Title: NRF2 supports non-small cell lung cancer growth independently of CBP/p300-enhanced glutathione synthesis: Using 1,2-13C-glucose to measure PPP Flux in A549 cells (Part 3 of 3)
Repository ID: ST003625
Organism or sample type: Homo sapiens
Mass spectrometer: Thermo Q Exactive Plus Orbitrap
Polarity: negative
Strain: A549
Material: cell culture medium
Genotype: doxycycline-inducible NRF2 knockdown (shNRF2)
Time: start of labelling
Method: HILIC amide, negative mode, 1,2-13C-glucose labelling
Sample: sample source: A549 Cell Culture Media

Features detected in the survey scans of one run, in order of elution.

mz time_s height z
378.053 60 1.5e5 -
355.158 60 1.2e5 -
197.154 60 1.2e5 -
82.040 60 1.1e5 -
294.982 60 1.1e5 -
180.037 60 8.4e4 -
339.200 60 7.5e4 -
277.181 60 8.2e5 1
333.220 60 3.9e5 1
213.186 60 3.2e5 -
166.014 60 2.9e5 -
427.032 60 2.0e5 -
448.174 60 2.0e5 -
309.171 60 1.8e5 -
593.130 60 1.4e5 -
197.093 60 1.1e5 -
606.047 60 1.1e5 -
114.019 60 1.0e5 -
198.113 60 1.0e5 -
421.155 60 9.9e4 -
351.035 60 8.2e4 -
256.961 60 7.1e4 -
239.092 61 2.7e5 -
171.065 61 2.2e5 -
249.149 61 1.9e5 -
295.228 61 1.3e5 -
231.124 61 1.1e5 -
128.996 61 9.4e4 -
152.985 61 8.4e4 -
187.060 61 8.0e4 -
155.004 61 8.0e4 -
180.041 61 7.3e4 -
199.006 61 2.6e5 -
137.023 61 2.0e5 -
155.070 61 2.0e5 -
280.115 61 1.8e5 -
386.161 61 1.2e5 -
72.992 61 8.8e4 -
398.124 61 7.9e4 -
112.954 61 7.8e4 -
199.170 61 7.6e5 1
303.013 61 1.8e5 -
440.000 61 1.3e5 -
316.188 61 1.3e5 -
326.140 61 1.3e5 -
421.281 61 1.1e5 -
150.008 61 9.8e4 -
183.102 61 8.5e4 -
130.956 61 8.3e4 -
112.039 61 7.8e4 -
149.009 61 9.5e5 -
138.019 61 8.0e5 -
211.046 61 7.5e5 -
505.135 61 1.2e5 -
151.112 61 1.1e5 -
162.055 61 1.0e5 -
449.312 61 9.0e4 -
269.212 62 9.7e5 1
226.061 62 8.2e5 1
248.846 62 5.3e5 -
208.046 62 1.6e5 -
151.024 62 1.5e5 -
176.842 62 1.2e5 -
277.015 62 1.1e5 -
212.045 62 9.1e4 -
213.043 62 8.5e4 -
168.029 62 7.9e4 -
112.946 62 7.1e4 -
96.959 62 8.0e5 -
135.044 62 3.0e5 -
144.044 62 2.7e5 -
448.138 62 1.6e5 -
248.080 62 1.5e5 -
377.004 62 1.5e5 -
171.011 62 1.1e5 -
380.033 62 1.2e6 1
353.014 62 4.5e5 1
263.165 62 4.2e5 1
242.038 62 2.1e5 -
243.036 62 2.0e5 -
301.060 62 1.7e5 -
248.952 62 1.7e5 -
287.045 62 1.2e5 -
304.035 62 9.6e4 -
394.844 62 9.1e4 -
341.161 62 7.8e4 -
253.123 62 1.5e5 -
405.249 62 1.4e5 -
125.990 62 7.8e4 -
208.072 62 7.3e4 -
298.956 62 7.1e4 -
447.135 63 7.0e5 -
159.065 63 3.7e5 -
311.223 63 2.0e5 -
532.029 63 1.4e5 1
301.213 63 1.2e5 -
408.224 63 9.2e4 -
121.028 63 1.3e6 1
151.039 63 6.9e5 1
315.229 63 3.6e5 1
185.154 63 3.3e5 1
355.011 63 2.7e5 -
209.969 63 2.7e5 -
213.055 63 1.7e5 -
382.029 63 1.7e5 -
443.036 63 1.3e5 -
84.950 63 1.3e5 -
456.031 63 9.6e4 -
318.204 63 7.9e4 -
253.144 63 2.2e5 -
150.001 63 1.3e5 -
146.024 63 9.4e4 -
193.086 63 7.2e4 -
82.953 63 3.5e5 -
169.877 63 2.6e5 -
236.105 63 1.7e5 -
257.176 63 1.5e5 -
221.154 63 1.0e5 -
329.153 63 1.0e5 -
173.957 63 7.4e4 -
137.985 63 7.2e4 -
171.138 64 4.8e5 1
356.172 64 3.5e5 1
255.196 64 1.2e5 -
134.894 64 6.2e5 -
180.102 64 2.2e5 -
383.176 64 2.2e5 1
272.883 64 1.5e5 -
441.301 64 9.2e4 -
301.015 64 8.4e4 -
271.228 64 4.7e5 -
119.946 64 2.1e5 -
241.181 64 1.8e5 -
449.150 64 8.2e4 -
209.934 64 7.8e4 -
135.970 64 9.8e5 -
156.000 64 2.7e5 -
347.200 64 2.1e5 1
210.931 64 1.9e5 -
446.172 64 1.8e5 -
62.003 64 1.3e5 -
173.003 64 1.2e5 -
164.034 64 1.1e5 -
137.035 64 8.1e4 -
232.925 65 1.5e5 -
463.292 65 7.6e4 -
466.266 65 7.1e4 -
227.165 65 1.6e5 -
267.160 65 1.3e5 -
116.971 65 9.8e4 -
121.943 65 7.8e4 -
147.011 65 1.4e5 -
272.231 65 1.0e5 -
95.980 65 9.6e4 -
119.016 66 1.0e6 -
313.931 66 1.6e5 -
182.045 66 1.5e5 -
415.234 66 1.1e5 -
221.082 66 7.7e4 -
339.904 66 2.8e5 -
147.962 66 9.0e4 -
129.990 67 3.3e5 -
381.882 67 5.8e5 -
287.198 67 1.1e5 -
219.977 67 1.0e5 -
365.981 67 8.8e4 -
213.883 67 7.5e4 -
167.061 67 7.1e4 -
221.874 67 3.8e5 -
245.895 67 3.3e5 -
223.872 67 2.8e5 -
110.975 67 1.2e5 -
132.899 67 8.2e4 -
229.919 67 7.6e4 -
240.902 67 2.1e5 -
248.894 67 1.6e5 -
63.991 67 1.6e5 -
517.977 67 1.0e5 1
198.850 67 8.0e4 -
197.852 67 7.6e4 -
417.873 67 7.6e4 -
325.311 67 7.2e4 -
243.899 68 7.9e5 -
259.166 68 5.0e5 1
136.891 68 4.1e5 -
162.913 68 2.4e5 -
115.920 68 2.1e5 -
143.990 68 1.6e5 -
200.129 68 1.6e5 -
231.944 68 1.5e5 -
199.144 68 1.4e5 -
562.874 68 1.2e5 -
159.918 68 1.2e5 -
348.899 68 9.8e4 -
201.905 68 9.6e4 -
62.984 68 8.8e4 -
307.155 68 8.5e4 -
353.049 68 6.8e5 1
560.876 68 3.0e5 -
162.939 68 1.6e5 -
378.250 68 1.0e5 -
245.150 68 1.0e5 -
604.851 68 9.6e4 -
316.921 68 8.3e4 -
159.886 68 8.1e4 -
222.952 68 7.9e4 -
277.111 68 7.5e4 -
339.327 68 7.2e4 -
135.944 68 1.3e5 -
313.239 68 1.1e5 -
329.099 68 7.4e4 -
126.055 68 7.3e4 -
134.894 69 1.4e6 -
315.254 69 7.0e5 1
458.010 69 4.9e5 1
401.088 69 4.2e5 1
196.852 69 2.0e5 -
464.083 69 1.1e5 -
606.851 69 1.1e5 -
348.870 69 1.1e5 -
194.855 69 2.8e5 -
253.144 69 2.0e5 -
213.149 69 1.7e5 -
302.985 69 1.3e5 -
289.024 69 7.8e4 -
136.862 69 7.5e4 -
285.029 69 7.2e4 -
209.118 69 9.5e5 1
143.107 69 7.7e5 1
226.006 69 3.9e5 -
243.018 69 2.8e5 -
148.969 69 1.5e5 -
387.254 69 1.3e5 -
122.024 69 9.9e4 -
169.873 69 8.1e4 -
382.012 69 8.1e4 -
248.986 69 7.6e5 -
227.004 69 3.4e5 -
242.007 69 2.2e5 -
307.013 69 1.9e5 -
199.133 69 1.9e5 -
308.011 69 1.6e5 -
303.040 69 1.5e5 -
239.032 69 1.3e5 -
243.196 69 8.4e4 -
129.055 70 1.1e6 1
132.867 70 2.4e5 -
167.019 70 2.0e5 -
167.836 70 1.8e5 -
221.118 70 1.0e5 -
125.899 70 7.9e4 -
116.933 70 2.2e5 -
280.992 70 1.2e5 -
226.011 70 8.6e4 -
278.995 70 2.5e5 -
171.831 70 1.2e5 -
82.040 70 1.0e5 -
129.091 70 5.2e5 -
151.042 71 2.2e5 -
314.995 71 8.2e4 -
106.040 71 9.0e5 -
146.907 71 1.6e5 -
266.078 71 8.2e4 -
320.100 71 7.3e4 -
248.846 71 5.0e5 -
90.018 71 1.1e5 -
192.883 72 1.3e5 -
133.991 72 2.0e5 -
250.043 72 7.2e4 -
201.113 72 1.2e5 -
116.971 72 9.9e4 -
256.961 72 7.7e4 -
166.061 72 7.7e4 -
112.954 73 1.9e5 -
127.050 73 9.4e4 -
129.091 73 1.2e6 1
95.951 73 2.2e5 -
127.947 73 1.1e5 -
159.914 73 8.9e4 -
285.207 73 7.6e4 -
157.993 73 7.1e4 -
265.075 73 7.7e5 -
94.994 73 1.7e5 -
258.002 73 1.5e5 -
393.045 73 7.4e4 -
117.927 73 6.7e5 -
305.082 73 2.0e5 -
270.208 73 1.4e5 -
119.975 73 1.1e5 -
215.165 73 8.7e4 -
192.911 73 8.3e4 -
273.883 73 8.1e4 -
135.970 74 1.0e6 -
83.024 74 7.5e5 -
115.002 74 5.2e5 -
118.029 74 1.7e5 -
267.091 74 7.1e5 -
354.086 74 1.6e5 -
302.055 74 1.4e5 -
358.151 74 1.2e5 -
94.029 74 1.0e5 -
466.115 74 9.7e4 -
396.087 74 1.0e6 1
433.017 74 5.1e5 1
443.958 74 4.0e5 1
415.095 74 1.8e5 -
255.121 74 1.3e5 -
471.126 74 1.2e5 -
296.159 74 8.2e4 -
117.033 74 7.6e4 -
74.006 74 7.3e4 -
152.985 74 7.2e4 -
289.102 75 1.3e6 1
231.135 75 1.0e6 1
115.039 75 5.7e5 -
215.014 75 5.4e5 -
171.113 75 3.1e5 -
418.069 75 2.6e5 1
295.155 75 2.0e5 -
507.056 75 2.0e5 1
416.939 75 1.7e5 -
429.079 75 1.3e5 -
168.102 75 1.1e5 -
371.328 75 1.1e5 -
267.233 75 1.0e5 -
128.045 75 1.0e5 -
369.068 75 8.5e4 -
223.097 75 8.3e4 -
194.038 75 8.3e4 -
498.290 75 8.2e4 -
195.102 75 8.0e4 -
99.007 75 7.9e4 -
329.233 75 1.2e6 1
185.118 75 3.0e5 -
136.990 75 2.9e5 -
208.054 75 2.8e5 -
211.097 75 2.5e5 -
425.124 75 2.5e5 -
101.034 75 2.0e5 -
89.023 75 1.9e5 -
392.229 75 1.7e5 -
305.097 75 1.5e5 -
261.109 75 1.4e5 -
398.124 75 1.3e5 -
619.392 75 1.2e5 -
362.952 75 1.2e5 -
440.196 75 1.1e5 -
201.149 75 1.0e5 -
225.113 75 9.8e4 -
365.210 75 9.4e4 -
183.102 75 9.0e4 -
377.201 75 9.0e4 -
87.019 75 8.6e4 -
199.097 75 8.4e4 -
197.118 75 7.9e4 -
149.060 75 7.6e4 -
229.050 75 7.1e4 -
101.023 75 8.7e5 -
88.011 75 8.6e5 -
383.991 75 5.1e5 1
249.100 75 4.5e5 -
255.114 75 3.2e5 1
148.032 75 3.0e5 -
303.013 75 2.9e5 -
60.019 75 2.3e5 -
356.972 75 1.9e5 -
370.108 75 1.5e5 -
533.212 75 1.3e5 -
127.075 75 1.3e5 -
327.087 75 1.2e5 -
229.039 75 9.7e4 -
96.968 75 9.6e4 -
556.397 75 9.1e4 -
145.086 75 8.9e4 -
135.044 75 8.1e4 -
99.044 75 7.9e4 -
185.045 75 7.8e4 -
295.085 75 7.3e4 -
115.075 75 1.1e6 1
101.060 75 8.0e5 -
123.055 75 3.0e5 -
201.025 75 2.4e5 -
305.172 75 2.1e5 -
187.060 75 1.6e5 -
305.010 75 1.5e5 -
302.985 75 1.4e5 -
470.216 75 1.4e5 -
328.071 75 1.4e5 -
159.102 75 1.2e5 -
187.133 75 1.1e5 -
506.192 75 1.0e5 -
392.096 75 9.6e4 -
220.995 75 8.5e4 -
120.015 75 7.9e4 -
149.023 75 7.4e4 -
384.097 75 7.2e4 -
119.016 76 1.0e6 -
330.032 76 8.1e5 1
307.112 76 7.7e5 1
249.025 76 2.6e5 -
